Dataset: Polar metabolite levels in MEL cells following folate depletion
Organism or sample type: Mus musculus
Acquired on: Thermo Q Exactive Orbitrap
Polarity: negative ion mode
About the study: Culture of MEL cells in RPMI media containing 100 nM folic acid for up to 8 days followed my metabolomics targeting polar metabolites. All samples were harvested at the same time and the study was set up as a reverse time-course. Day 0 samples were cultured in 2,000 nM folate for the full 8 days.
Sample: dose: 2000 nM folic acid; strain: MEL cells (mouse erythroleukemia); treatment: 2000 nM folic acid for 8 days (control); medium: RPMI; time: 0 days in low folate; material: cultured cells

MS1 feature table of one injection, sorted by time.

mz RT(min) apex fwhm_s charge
708.645 19.73 8.3e4 7 -
506.756 19.73 7.5e4 9 -
198.963 19.73 6.8e4 17 -
269.881 19.73 6.7e4 10 -
686.664 19.73 5.9e4 12 -
358.858 19.73 5.8e4 19 -
642.672 19.73 5.4e4 7 -
360.838 19.73 5.2e4 12 -
846.560 19.73 4.0e4 9 -
520.732 19.75 1.9e5 15 -
404.827 19.75 1.9e5 15 -
298.877 19.75 1.5e5 16 -
724.619 19.75 9.7e4 7 -
202.941 19.75 8.6e4 20 -
588.703 19.75 7.4e4 9 -
98.949 19.75 6.6e4 9 -
444.781 19.75 6.2e4 13 -
203.909 19.75 6.0e4 22 -
112.963 19.75 4.5e4 10 -
325.848 19.75 3.5e4 10 -
442.784 19.78 2.1e5 15 -
602.678 19.78 1.8e5 12 -
180.953 19.78 1.6e5 22 -
236.919 19.78 8.8e4 23 -
522.729 19.78 8.6e4 10 -
504.783 19.78 5.2e4 13 -
156.919 19.78 5.1e4 12 -
840.552 19.78 5.1e4 13 -
324.857 19.78 4.8e4 20 -
346.823 19.78 3.8e4 10 -
322.842 19.80 3.4e5 19 -
536.706 19.80 2.0e5 20 -
580.697 19.80 2.0e5 17 -
114.981 19.80 1.8e5 32 -
282.888 19.80 1.4e5 20 -
582.695 19.80 1.2e5 13 -
238.898 19.80 9.2e4 17 -
220.897 19.80 8.6e4 17 -
604.677 19.80 8.4e4 17 -
740.592 19.80 7.2e4 15 -
702.637 19.80 7.2e4 15 -
680.655 19.80 7.2e4 17 -
194.908 19.80 6.9e4 20 -
306.868 19.80 6.6e4 13 -
566.721 19.80 6.5e4 12 -
376.812 19.80 6.3e4 17 -
484.735 19.80 5.0e4 19 -
658.645 19.80 4.8e4 17 -
880.506 19.80 4.4e4 7 -
420.816 19.80 3.7e4 10 -
704.636 19.80 3.4e4 9 -
220.998 19.80 2.6e4 10 -
538.703 19.83 1.2e5 12 -
718.611 19.83 1.1e5 14 -
224.884 19.83 8.3e4 15 -
320.836 19.83 6.2e4 20 -
862.533 19.83 5.0e4 6 -
134.926 19.83 3.9e4 37 -
224.890 19.83 3.8e4 15 -
697.629 19.83 3.8e4 9 -
201.946 19.83 2.8e4 17 -
117.963 19.85 4.1e5 32 -
618.654 19.85 2.0e5 16 -
422.799 19.85 1.6e5 20 -
620.652 19.85 1.1e5 17 -
200.910 19.85 8.5e4 25 -
176.939 19.85 7.2e4 32 -
382.845 19.85 7.0e4 20 -
374.832 19.85 7.0e4 17 -
896.478 19.85 6.8e4 19 -
522.755 19.85 5.8e4 20 -
116.967 19.85 5.4e4 32 -
321.848 19.85 5.3e4 19 -
858.524 19.85 5.2e4 19 -
878.506 19.85 5.1e4 15 -
818.567 19.85 4.7e4 13 -
418.822 19.85 4.3e4 20 -
161.018 19.85 3.5e4 19 -
210.883 19.85 2.6e4 20 -
154.980 19.85 2.5e4 17 -
172.918 19.88 3.8e5 46 -
254.872 19.88 3.7e5 20 -
118.964 19.88 3.1e5 25 -
596.670 19.88 2.8e5 22 -
116.955 19.88 2.3e5 16 -
262.904 19.88 1.7e5 29 -
242.896 19.88 1.6e5 25 -
520.757 19.88 1.1e5 17 -
116.954 19.88 1.1e5 13 -
116.918 19.88 1.0e5 26 -
160.957 19.88 9.8e4 23 -
115.976 19.88 9.5e4 23 -
141.974 19.88 8.5e4 25 -
117.003 19.88 7.9e4 28 -
270.849 19.88 6.6e4 23 -
202.902 19.88 6.2e4 17 -
198.924 19.88 4.5e4 17 -
120.962 19.88 4.4e4 15 -
660.671 19.88 3.8e4 16 -
100.965 19.88 3.6e4 29 -
116.969 19.88 3.4e4 26 -
116.979 19.88 3.4e4 25 -
160.882 19.88 3.3e4 28 -
152.036 19.88 2.4e4 14 -
219.883 19.88 2.4e4 17 -
458.758 19.90 4.6e5 20 -
196.927 19.90 2.3e5 25 -
634.628 19.90 2.1e5 19 -
598.669 19.90 1.7e5 14 -
460.756 19.90 1.7e5 20 -
552.679 19.90 1.6e5 17 -
318.865 19.90 1.1e5 23 -
554.679 19.90 1.0e5 14 -
340.831 19.90 9.3e4 25 -
280.851 19.90 9.1e4 20 -
360.863 19.90 8.6e4 16 -
558.715 19.90 8.5e4 22 -
756.569 19.90 8.3e4 12 -
658.672 19.90 8.2e4 10 -
568.654 19.90 8.1e4 16 -
362.797 19.90 7.9e4 20 -
380.824 19.90 7.2e4 28 -
720.609 19.90 7.0e4 13 -
736.583 19.90 7.0e4 16 -
500.709 19.90 6.8e4 17 -
714.601 19.90 6.5e4 17 -
856.524 19.90 6.0e4 13 -
698.627 19.90 6.0e4 16 -
912.452 19.90 5.7e4 19 -
316.850 19.90 5.7e4 28 -
894.481 19.90 5.6e4 20 -
758.567 19.90 5.3e4 13 -
674.621 19.90 5.1e4 16 -
478.728 19.90 4.8e4 16 -
600.667 19.90 4.8e4 12 -
500.774 19.90 4.4e4 16 -
370.807 19.90 4.1e4 28 -
266.893 19.90 3.6e4 34 -
90.936 19.90 3.6e4 29 -
236.985 19.90 3.1e4 16 -
474.732 19.92 5.6e5 19 -
218.915 19.92 1.6e5 26 -
98.949 19.92 1.2e5 23 -
340.814 19.92 1.2e5 20 1
296.825 19.92 1.2e5 19 -
301.829 19.92 1.1e5 19 -
538.729 19.92 1.1e5 17 -
734.585 19.92 1.0e5 20 -
117.955 19.92 9.2e4 44 -
285.855 19.92 8.9e4 17 -
134.971 19.92 8.6e4 28 -
150.947 19.92 8.3e4 26 -
392.787 19.92 6.4e4 17 -
712.603 19.92 5.7e4 22 -
179.930 19.92 5.2e4 20 -
910.454 19.92 5.1e4 10 -
132.937 19.92 4.7e4 25 -
874.497 19.92 4.3e4 20 -
752.559 19.92 3.7e4 17 -
638.624 19.92 3.6e4 20 -
119.961 19.92 3.4e4 32 -
796.587 19.92 3.3e4 17 -
182.911 19.92 2.7e4 10 -
540.727 19.92 2.5e4 7 -
74.968 19.95 5.3e5 32 -
420.801 19.95 5.2e5 22 -
514.685 19.95 3.2e5 17 -
398.819 19.95 3.1e5 22 -
240.858 19.95 3.1e5 20 -
177.932 19.95 2.9e5 23 -
536.731 19.95 2.6e5 20 -
476.729 19.95 2.4e5 16 -
612.646 19.95 2.3e5 17 1
232.906 19.95 2.3e5 32 -
314.852 19.95 1.9e5 23 -
636.626 19.95 1.4e5 19 -
158.971 19.95 1.2e5 19 -
650.602 19.95 1.1e5 17 -
378.771 19.95 9.9e4 20 -
636.690 19.95 9.0e4 16 -
696.629 19.95 8.8e4 22 -
434.738 19.95 7.7e4 17 -
774.540 19.95 7.4e4 10 -
158.912 19.95 6.8e4 23 -
652.599 19.95 6.7e4 20 -
252.893 19.95 5.8e4 20 -
456.778 19.95 5.8e4 20 -
276.896 19.95 5.4e4 34 -
676.647 19.95 5.3e4 20 -
570.652 19.95 5.1e4 15 -
434.796 19.95 4.7e4 22 -
620.716 19.95 4.7e4 19 -
194.937 19.95 4.6e4 26 -
159.966 19.95 3.9e4 17 -
452.765 19.95 3.9e4 16 -
235.122 19.95 3.9e4 44 -
560.713 19.95 3.9e4 17 -
357.796 19.95 3.6e4 20 -
107.934 19.95 3.3e4 7 -
172.926 19.97 4.8e5 28 -
574.689 19.97 1.3e5 20 -
334.839 19.97 1.2e5 19 -
400.817 19.97 1.0e5 20 -
498.775 19.97 8.9e4 7 -
256.871 19.97 8.8e4 19 -
674.648 19.97 8.7e4 16 -
872.499 19.97 8.5e4 12 -
440.772 19.97 7.5e4 15 -
418.764 19.97 6.7e4 20 -
638.689 19.97 6.7e4 13 -
750.560 19.97 6.6e4 15 -
576.687 19.97 6.5e4 20 -
240.864 19.97 6.5e4 22 -
390.806 19.97 4.9e4 13 -
279.856 19.97 3.5e4 22 -
232.893 19.97 3.2e4 20 -
174.916 19.97 3.1e4 25 -
236.852 20.00 1.0e5 25 -
150.960 20.00 1.0e5 34 -
516.683 20.00 8.7e4 16 -
97.984 20.00 7.1e4 19 -
396.798 20.00 6.9e4 23 -
772.542 20.00 6.0e4 23 -
852.516 20.00 2.9e4 7 -
236.960 20.00 2.8e4 16 -
161.005 20.00 2.8e4 28 -
238.128 20.00 2.6e4 13 -
116.929 20.02 7.3e4 15 -
154.909 20.02 6.9e4 23 -
156.940 20.02 6.0e4 37 -
834.543 20.02 4.8e4 26 -
214.937 20.02 4.4e4 23 -
788.516 20.02 4.3e4 17 -
161.945 20.02 4.1e4 46 -
475.734 20.02 4.1e4 22 -
616.643 20.02 4.0e4 17 -
888.473 20.02 3.9e4 13 -
472.752 20.02 3.3e4 9 -
254.864 20.04 2.2e5 34 -
261.910 20.04 5.0e4 28 -
74.974 20.04 4.5e4 17 -
598.733 20.04 4.0e4 10 -
392.776 20.04 4.0e4 19 -
376.801 20.04 3.8e4 28 -
216.910 20.04 2.4e4 12 -
256.862 20.07 4.4e4 29 -
188.903 20.09 5.9e4 29 -
234.904 20.09 3.8e4 35 -
878.507 20.09 2.4e4 18 -
194.950 20.12 1.2e5 43 -
202.919 20.12 1.1e5 37 -
210.927 20.12 8.9e4 43 -
198.896 20.14 2.5e4 13 -
190.036 20.19 5.0e4 31 -
125.900 20.19 3.0e4 16 -
120.973 20.27 4.4e5 95 -
116.994 20.27 2.5e4 11 -
125.900 20.32 2.5e4 11 -
586.705 20.42 2.4e4 18 -
384.818 20.44 2.4e4 24 -
101.025 20.49 1.9e5 11 -
162.941 20.52 3.2e4 40 -
448.791 20.57 6.1e4 18 -
128.036 20.59 2.1e5 6 -
326.853 20.59 1.2e5 26 -
366.846 20.62 6.2e4 26 -
101.025 20.67 1.9e5 15 -
426.800 20.69 2.5e4 26 -
116.929 20.72 3.2e5 26 -
117.020 20.72 1.8e5 8 -
154.948 20.87 3.1e4 35 -
